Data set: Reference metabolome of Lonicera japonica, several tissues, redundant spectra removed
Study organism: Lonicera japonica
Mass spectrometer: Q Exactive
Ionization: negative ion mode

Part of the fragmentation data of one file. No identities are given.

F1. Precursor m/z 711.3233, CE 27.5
Product m/z | Abund
59.013 | 81
61.987 | 91
67.018 | 11
68.997 | 36
69.033 | 29
71.013 | 39
85.028 | 11
89.023 | 62
93.033 | 19
95.013 | 15
95.049 | 30
101.023 | 60
111.008 | 21
113.023 | 16
119.034 | 25
121.028 | 100
123.044 | 33
127.039 | 13
139.003 | 19
153.018 | 14
153.091 | 15
155.034 | 16
165.055 | 17
171.102 | 19
179.055 | 43
191.056 | 31
209.118 | 40
223.061 | 37
289.181 | 33
307.191 | 97
308.195 | 10
325.202 | 77
371.098 | 46
403.124 | 37
479.229 | 14
711.326 | 20

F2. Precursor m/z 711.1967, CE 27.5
Product m/z | Abund
59.013 | 7
68.997 | 4
69.033 | 11
71.013 | 5
85.028 | 2
89.023 | 5
93.033 | 6
101.023 | 9
113.023 | 2
119.049 | 38
121.029 | 3
135.011 | 100
136.015 | 2
153.055 | 10
163.040 | 3
173.045 | 3
191.056 | 12
429.140 | 22
430.146 | 2
547.149 | 51
548.152 | 9

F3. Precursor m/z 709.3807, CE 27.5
Product m/z | Abund
57.033 | 1
59.013 | 17
61.987 | 6
69.033 | 6
71.013 | 5
78.958 | 2
83.049 | 2
85.028 | 2
89.023 | 2
93.033 | 1
97.064 | 1
101.023 | 4
113.023 | 2
125.096 | 2
151.112 | 2
152.995 | 3
153.127 | 2
161.045 | 1
161.096 | 6
169.087 | 1
179.107 | 8
191.055 | 5
197.118 | 52
198.120 | 2
209.117 | 1
223.132 | 1
241.107 | 3
249.186 | 54
250.188 | 5
253.093 | 4
267.197 | 1
459.187 | 1
477.197 | 2
673.781 | 1
709.380 | 100

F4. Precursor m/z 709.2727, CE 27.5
Product m/z | Abund
85.028 | 9
93.033 | 14
122.060 | 9
134.060 | 9
135.045 | 6
140.071 | 10
161.023 | 7
162.055 | 7
164.071 | 5
173.044 | 7
191.055 | 100
227.083 | 8
227.119 | 7
229.134 | 10
241.097 | 6
253.099 | 6
255.113 | 9
265.099 | 5
267.114 | 6
283.108 | 7
285.124 | 6
287.094 | 5
293.094 | 14
294.100 | 9
297.087 | 5
301.118 | 7
303.135 | 15
311.104 | 6
343.129 | 5
353.089 | 6
387.120 | 28
389.135 | 9
649.252 | 26
691.261 | 64
692.267 | 11
709.273 | 18

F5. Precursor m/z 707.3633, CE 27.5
Product m/z | Abund
59.013 | 100
68.997 | 5
71.013 | 3
73.028 | 2
78.958 | 10
95.013 | 6
101.023 | 12
109.065 | 2
123.044 | 12
152.995 | 14
155.034 | 17
207.102 | 5
225.077 | 4
225.113 | 7
253.217 | 3
277.217 | 16
291.233 | 13
319.229 | 4
453.153 | 10
471.162 | 4
689.368 | 4

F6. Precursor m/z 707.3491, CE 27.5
Product m/z | Abund
59.012 | 32
61.987 | 16
71.012 | 20
78.958 | 25
85.028 | 8
87.008 | 5
89.023 | 20
93.034 | 13
101.023 | 18
105.033 | 8
113.023 | 8
119.034 | 6
125.023 | 6
133.028 | 32
134.036 | 45
135.044 | 23
137.023 | 10
152.995 | 9
161.023 | 9
162.031 | 16
173.044 | 9
177.018 | 8
178.026 | 10
179.034 | 9
191.055 | 22
209.117 | 9
231.102 | 21
235.082 | 9
249.186 | 47
275.092 | 100
276.096 | 10
334.070 | 19
397.135 | 58
415.146 | 20
449.144 | 9
671.386 | 6

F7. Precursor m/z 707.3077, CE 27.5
Product m/z | Abund
59.013 | 3
78.958 | 4
107.013 | 2
117.033 | 3
151.003 | 3
152.995 | 2
191.055 | 6
239.035 | 3
240.042 | 4
268.038 | 99
269.045 | 96
270.049 | 8
297.040 | 2
311.056 | 2
609.235 | 7
707.307 | 100

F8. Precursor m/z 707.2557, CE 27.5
Product m/z | Abund
85.028 | 6
87.008 | 2
93.033 | 9
135.044 | 7
161.024 | 4
173.044 | 4
179.034 | 5
191.055 | 100
192.059 | 4
353.088 | 15
707.255 | 8

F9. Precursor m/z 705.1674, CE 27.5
Product m/z | Abund
67.018 | 4
71.013 | 3
85.028 | 12
87.008 | 8
93.033 | 26
109.028 | 2
111.044 | 5
121.029 | 5
127.039 | 3
133.028 | 6
135.044 | 4
161.024 | 17
173.045 | 8
177.019 | 2
179.034 | 2
191.055 | 100
192.059 | 4
215.055 | 2
311.057 | 4
339.051 | 17
351.072 | 6
513.104 | 75
514.108 | 9
705.167 | 3

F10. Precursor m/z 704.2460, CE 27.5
Product m/z | Abund
59.013 | 6
61.987 | 8
68.997 | 3
71.013 | 5
85.028 | 5
93.033 | 9
119.049 | 12
122.023 | 3
134.060 | 3
142.065 | 3
163.039 | 9
167.060 | 3
173.045 | 4
180.065 | 8
181.076 | 3
191.055 | 33
206.045 | 10
209.072 | 5
209.118 | 5
221.071 | 3
235.088 | 11
237.067 | 7
237.103 | 12
247.087 | 24
249.102 | 3
251.082 | 3
263.082 | 13
265.098 | 48
266.103 | 5
291.077 | 25
304.108 | 4
472.151 | 33
473.153 | 4
514.161 | 3
524.180 | 4
704.245 | 100

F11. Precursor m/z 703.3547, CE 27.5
Product m/z | Abund
59.013 | 13
61.987 | 18
71.012 | 7
78.958 | 4
81.033 | 3
83.049 | 8
85.028 | 3
89.023 | 5
93.033 | 3
97.028 | 5
101.023 | 7
109.065 | 23
135.080 | 4
163.112 | 17
165.127 | 3
181.122 | 5
191.056 | 10
207.102 | 60
208.105 | 4
209.118 | 100
210.121 | 8
225.113 | 29
227.128 | 15
235.082 | 4
253.092 | 10
269.046 | 8
270.049 | 5
399.218 | 6
417.229 | 4
443.192 | 3
461.203 | 10
635.308 | 12
640.209 | 4
653.318 | 10
671.328 | 23
672.327 | 5

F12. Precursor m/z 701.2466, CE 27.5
Product m/z | Abund
59.012 | 100
78.958 | 4
255.232 | 2
438.135 | 3
452.148 | 2
481.152 | 30
482.152 | 8
495.167 | 11
496.169 | 3
497.183 | 5
514.148 | 3
539.157 | 2
540.165 | 7
541.169 | 2
554.182 | 3
555.188 | 52
556.190 | 14
572.155 | 13
573.157 | 3
586.170 | 5
641.225 | 23
642.227 | 6
701.247 | 59

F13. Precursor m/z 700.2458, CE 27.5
Product m/z | Abund
61.987 | 100
89.023 | 2

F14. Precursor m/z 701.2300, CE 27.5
Product m/z | Abund
59.013 | 25
69.033 | 49
71.013 | 20
85.028 | 4
89.023 | 20
95.049 | 5
99.044 | 4
101.023 | 10
113.023 | 6
119.034 | 8
119.049 | 10
121.029 | 2
121.065 | 10
125.060 | 3
143.034 | 2
151.076 | 17
163.039 | 12
169.086 | 5
179.055 | 2
195.066 | 7
373.113 | 2
374.118 | 3
375.129 | 100
376.133 | 10

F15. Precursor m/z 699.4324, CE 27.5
Product m/z | Abund
59.013 | 2
71.013 | 2
83.049 | 2
101.023 | 3
209.118 | 61
210.121 | 4
227.128 | 8
235.082 | 6
253.093 | 8
253.217 | 100
254.221 | 8

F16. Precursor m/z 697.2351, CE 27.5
Product m/z | Abund
67.018 | 3
85.028 | 9
87.008 | 5
93.033 | 15
111.044 | 2
127.039 | 2
133.028 | 3
135.044 | 23
161.024 | 9
173.045 | 3
179.034 | 12
191.055 | 100
192.059 | 4
353.088 | 7
697.235 | 42

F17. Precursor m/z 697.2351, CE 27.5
Product m/z | Abund
85.028 | 5
93.033 | 4
135.044 | 4
161.024 | 4
179.034 | 3
191.056 | 100
192.059 | 4
353.088 | 10
697.235 | 7

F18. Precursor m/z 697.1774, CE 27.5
Product m/z | Abund
59.012 | 100
121.029 | 2

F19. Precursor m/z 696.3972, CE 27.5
Product m/z | Abund
61.987 | 100
191.055 | 3
307.191 | 5
325.202 | 5

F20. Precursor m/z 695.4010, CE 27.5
Product m/z | Abund
59.013 | 6
71.013 | 4
83.049 | 4
89.023 | 2
101.023 | 3
163.112 | 3
209.118 | 76
210.121 | 5
227.128 | 8
235.082 | 6
249.186 | 100
250.189 | 9
253.092 | 9

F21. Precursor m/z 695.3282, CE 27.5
Product m/z | Abund
59.013 | 7
61.987 | 6
67.018 | 3
68.997 | 19
69.033 | 4
71.012 | 6
78.958 | 2
89.023 | 3
93.033 | 3
95.013 | 36
95.049 | 2
97.028 | 3
101.023 | 30
121.028 | 4
123.044 | 58
149.023 | 3
155.034 | 100
156.038 | 2
181.050 | 2
185.117 | 3
191.055 | 6
209.118 | 8
225.076 | 13
245.191 | 3
289.181 | 9
291.197 | 2
307.191 | 15
325.202 | 11
331.192 | 4
349.201 | 2
539.289 | 3
695.329 | 33

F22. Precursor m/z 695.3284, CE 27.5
Product m/z | Abund
59.012 | 27
61.987 | 5
67.017 | 3
68.997 | 17
69.033 | 8
71.013 | 16
78.958 | 6
85.028 | 4
89.023 | 17
93.033 | 4
95.049 | 7
101.023 | 24
111.008 | 7
113.023 | 6
119.034 | 8
121.028 | 26
123.044 | 5
127.039 | 3
139.003 | 7
149.023 | 4
152.995 | 4
153.018 | 10
165.055 | 4
179.055 | 10
181.123 | 3
223.061 | 9
247.206 | 3
291.197 | 22
309.207 | 100
310.210 | 11
371.097 | 9
403.124 | 12
413.234 | 9
445.225 | 3
463.234 | 17
695.327 | 18

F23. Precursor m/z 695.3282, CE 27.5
Product m/z | Abund
59.013 | 49
67.017 | 7
68.997 | 21
69.033 | 18
71.013 | 32
85.028 | 7
89.023 | 36
93.033 | 7
95.013 | 6
95.049 | 18
101.023 | 43
111.008 | 17
113.023 | 17
119.034 | 17
121.028 | 70
123.044 | 11
127.039 | 7
139.002 | 15
147.044 | 5
149.024 | 8
153.018 | 15
161.045 | 6
165.055 | 11
179.055 | 25
179.071 | 5
209.118 | 9
223.060 | 20
267.196 | 6
291.197 | 31
309.207 | 100
310.210 | 9
371.098 | 23
403.125 | 24
413.234 | 11
463.234 | 31
695.328 | 38

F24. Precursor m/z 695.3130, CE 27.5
Product m/z | Abund
59.012 | 100
78.958 | 16
80.964 | 2
152.995 | 5
209.117 | 6
210.121 | 3
255.233 | 6
256.236 | 4
695.308 | 59

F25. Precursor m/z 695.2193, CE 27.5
Product m/z | Abund
85.028 | 7
87.008 | 3
93.033 | 9
127.039 | 2
135.044 | 9
161.024 | 5
173.045 | 3
179.034 | 7
191.055 | 100
192.059 | 4
353.088 | 9
695.219 | 18

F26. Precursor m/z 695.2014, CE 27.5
Product m/z | Abund
58.995 | 5
59.013 | 18
61.987 | 4
65.038 | 3
68.997 | 9
69.033 | 39
71.013 | 13
85.028 | 6
87.008 | 2
89.023 | 16
93.033 | 16
101.023 | 27
102.985 | 11
113.024 | 5
119.034 | 7
120.995 | 88
121.028 | 3
135.044 | 2
137.023 | 2
153.055 | 38
163.076 | 2
173.045 | 2
173.060 | 5
179.055 | 3
191.055 | 23
191.071 | 6
195.048 | 4
223.097 | 4
249.076 | 3
267.087 | 2
397.113 | 2
429.140 | 100
430.144 | 13
533.133 | 16
534.136 | 2
677.285 | 3

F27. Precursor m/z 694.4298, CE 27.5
Product m/z | Abund
59.013 | 10
61.987 | 10
71.012 | 3
78.958 | 24
80.026 | 2
81.033 | 3
83.049 | 8
140.010 | 8
147.117 | 2
152.995 | 6
157.086 | 6
163.112 | 6
165.128 | 5
196.038 | 4
199.133 | 4
209.118 | 100
210.121 | 8
227.128 | 23
255.233 | 62
255.260 | 3
256.237 | 4
277.218 | 7
355.106 | 3
452.281 | 5
457.178 | 2
620.397 | 2
662.404 | 16
663.406 | 4
694.430 | 56

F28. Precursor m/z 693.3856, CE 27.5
Product m/z | Abund
59.012 | 9
61.987 | 2
71.012 | 5
83.049 | 2
89.023 | 3
97.028 | 4
101.023 | 5
109.065 | 17
113.023 | 2
135.080 | 3
163.112 | 10
189.092 | 2
207.102 | 55
208.105 | 4
225.113 | 18
235.082 | 6
249.186 | 100
250.189 | 8
253.093 | 11
443.191 | 3
461.204 | 4
693.385 | 24

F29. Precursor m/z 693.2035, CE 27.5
Product m/z | Abund
59.013 | 4
60.992 | 4
67.018 | 8
71.013 | 5
85.028 | 11
87.008 | 10
93.033 | 59
109.028 | 4
111.044 | 8
127.039 | 3
132.021 | 8
133.029 | 16
135.044 | 11
160.016 | 15
161.024 | 7
173.045 | 22
177.019 | 6
178.027 | 3
179.034 | 7
191.055 | 100
192.059 | 4
193.050 | 6
215.055 | 5
295.109 | 6
303.135 | 3
321.076 | 4
339.088 | 8
351.072 | 14
367.104 | 5
381.097 | 4
501.140 | 13
513.140 | 23
514.143 | 4
643.245 | 3
661.253 | 3
693.202 | 37

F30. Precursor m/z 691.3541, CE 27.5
Product m/z | Abund
59.013 | 18
61.987 | 8
67.018 | 2
71.012 | 15
78.958 | 8
85.028 | 8
87.007 | 5
89.023 | 12
93.033 | 21
101.023 | 10
111.044 | 3
113.023 | 5
119.034 | 3
125.023 | 3
135.044 | 2
152.995 | 5
161.023 | 2
163.075 | 8
173.045 | 7
179.055 | 2
191.055 | 61
195.138 | 8
209.118 | 6
211.133 | 3
223.134 | 5
235.081 | 3
275.202 | 4
292.168 | 4
293.212 | 100
294.215 | 10
329.140 | 7
353.086 | 3
397.135 | 22
415.145 | 25
594.235 | 3
659.272 | 9

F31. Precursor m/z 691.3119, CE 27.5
Product m/z | Abund
107.013 | 2
151.003 | 4
211.039 | 2
239.035 | 4
240.042 | 5
267.029 | 2
268.037 | 100
269.044 | 29
691.311 | 65

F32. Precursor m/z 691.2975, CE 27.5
Product m/z | Abund
59.013 | 11
61.987 | 9
67.018 | 5
71.013 | 12
78.958 | 31
85.028 | 12
87.008 | 11
89.023 | 7
93.033 | 35
101.023 | 6
111.044 | 5
135.044 | 6
152.995 | 19
161.060 | 6
163.075 | 28
171.101 | 8
173.045 | 15
173.060 | 5
189.055 | 7
191.055 | 100
192.059 | 5
207.102 | 5
209.117 | 5
215.072 | 8
291.196 | 8
292.168 | 14
292.200 | 7
293.211 | 14
329.140 | 19
336.159 | 6
397.134 | 12
399.140 | 5
415.145 | 7
508.195 | 5
594.234 | 12
659.268 | 17

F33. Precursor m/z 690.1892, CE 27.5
Product m/z | Abund
59.012 | 30
68.997 | 8
69.033 | 7
71.013 | 30
72.992 | 6
73.028 | 4
75.007 | 4
83.013 | 5
85.028 | 12
87.008 | 51
89.023 | 12
93.033 | 6
95.049 | 8
96.959 | 10
99.008 | 4
101.023 | 24
111.008 | 4
113.023 | 13
115.003 | 60
121.028 | 6
121.065 | 71
122.060 | 4
126.055 | 5
127.039 | 5
140.034 | 21
153.055 | 12
161.060 | 4
175.024 | 94
176.026 | 5
181.049 | 4
191.055 | 9
193.050 | 61
195.791 | 4
334.093 | 5
514.157 | 100
515.157 | 18

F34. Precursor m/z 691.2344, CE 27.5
Product m/z | Abund
59.013 | 46
69.033 | 11
71.013 | 32
85.028 | 8
89.023 | 23
94.065 | 8
95.049 | 5
101.023 | 21
104.049 | 5
108.044 | 5
113.023 | 10
119.034 | 11
122.060 | 21
124.076 | 10
136.039 | 5
148.039 | 34
150.055 | 5
150.091 | 13
166.050 | 53
168.065 | 6
191.055 | 13
204.102 | 14
210.040 | 21
230.082 | 6
231.113 | 4
256.134 | 12
273.125 | 15
290.127 | 5
291.135 | 20
301.119 | 9
335.125 | 10
371.162 | 9
423.194 | 10
467.182 | 6
647.248 | 7
691.234 | 100

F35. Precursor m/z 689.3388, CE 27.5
Product m/z | Abund
59.013 | 14
61.987 | 11
71.013 | 19
85.028 | 12
93.033 | 14
99.008 | 19
101.023 | 11
125.096 | 12
151.003 | 8
163.112 | 19
171.102 | 24
173.045 | 9
181.123 | 19
191.055 | 82
199.133 | 9
201.112 | 8
207.102 | 36
209.118 | 87
225.113 | 54
227.128 | 13
243.123 | 27
253.092 | 8
255.030 | 75
256.035 | 10
271.099 | 10
283.025 | 30
284.032 | 96
285.040 | 56
381.100 | 9
447.093 | 16
479.212 | 13
481.187 | 9
493.185 | 8
592.143 | 87
593.147 | 16
689.339 | 100

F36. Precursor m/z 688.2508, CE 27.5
Product m/z | Abund
59.013 | 5
68.997 | 4
69.033 | 2
71.013 | 6
93.033 | 3
118.065 | 2
122.023 | 2
147.044 | 9
164.071 | 6
167.061 | 3
171.101 | 3
190.050 | 9
191.055 | 16
209.072 | 6
209.118 | 8
219.092 | 3
221.071 | 3
235.087 | 8
237.067 | 8
237.103 | 16
247.087 | 18
251.083 | 3
263.082 | 11
265.098 | 35
266.102 | 3
269.045 | 3
291.078 | 25
292.079 | 2
394.155 | 5
428.160 | 3
438.144 | 4
456.156 | 31
457.158 | 4
498.169 | 3
526.193 | 3
688.250 | 100

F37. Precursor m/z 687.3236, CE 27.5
Product m/z | Abund
59.013 | 10
61.987 | 5
71.012 | 12
81.033 | 3
83.049 | 8
85.028 | 7
87.008 | 5
89.023 | 8
93.033 | 6
101.023 | 8
109.065 | 5
111.044 | 4
113.023 | 3
123.044 | 3
125.024 | 5
149.044 | 4
150.031 | 3
151.002 | 4
151.112 | 3
163.112 | 7
165.055 | 3
169.122 | 25
171.102 | 13
173.044 | 4
191.055 | 35
197.118 | 42
207.102 | 8
209.118 | 100
210.121 | 6
223.097 | 7
225.112 | 8
227.128 | 14
253.093 | 8
293.089 | 4
525.175 | 9
687.324 | 87

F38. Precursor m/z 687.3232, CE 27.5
Product m/z | Abund
59.012 | 7
69.033 | 5
71.013 | 7
71.049 | 3
73.028 | 1
83.049 | 6
85.028 | 3
87.008 | 2
89.023 | 4
93.033 | 3
101.023 | 5
113.023 | 2
123.080 | 2
125.096 | 3
135.044 | 2
151.112 | 3
153.127 | 2
161.096 | 4
163.112 | 5
165.127 | 2
171.101 | 2
173.044 | 2
179.107 | 8
191.055 | 13
197.118 | 73
198.121 | 4
209.118 | 55
210.120 | 3
227.129 | 5
241.108 | 3
253.092 | 4
476.096 | 3
477.200 | 3
655.202 | 2
687.323 | 100

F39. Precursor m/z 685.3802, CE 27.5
Product m/z | Abund
59.012 | 1
71.012 | 1
87.007 | 1
97.065 | 1
99.044 | 1
123.080 | 1
149.060 | 2
150.068 | 41
151.071 | 2
162.068 | 1
163.076 | 6
164.083 | 8
177.090 | 1
178.099 | 2
179.107 | 22
180.110 | 1
191.055 | 2
229.107 | 1
320.198 | 2
335.223 | 1
341.232 | 1
343.212 | 5
364.226 | 2
459.314 | 1
462.299 | 3
477.322 | 8
478.327 | 1
504.309 | 1
505.316 | 3
522.317 | 2
523.327 | 32
524.329 | 5
685.380 | 100

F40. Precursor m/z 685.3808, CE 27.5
Product m/z | Abund
59.013 | 2
61.987 | 1
71.012 | 2
85.028 | 1
87.007 | 1
93.033 | 2
123.081 | 1
135.044 | 1
149.060 | 2
150.068 | 29
151.072 | 2
161.096 | 1
163.076 | 7
164.083 | 6
173.044 | 1
177.092 | 1
178.098 | 1
179.107 | 18
191.055 | 7
201.113 | 1
229.108 | 1
313.036 | 2
320.200 | 1
335.220 | 1
343.211 | 3
364.225 | 2
441.302 | 1
459.314 | 2
462.298 | 2
477.321 | 5
504.310 | 2
505.318 | 2
522.321 | 4
523.327 | 22
524.333 | 4
685.380 | 100
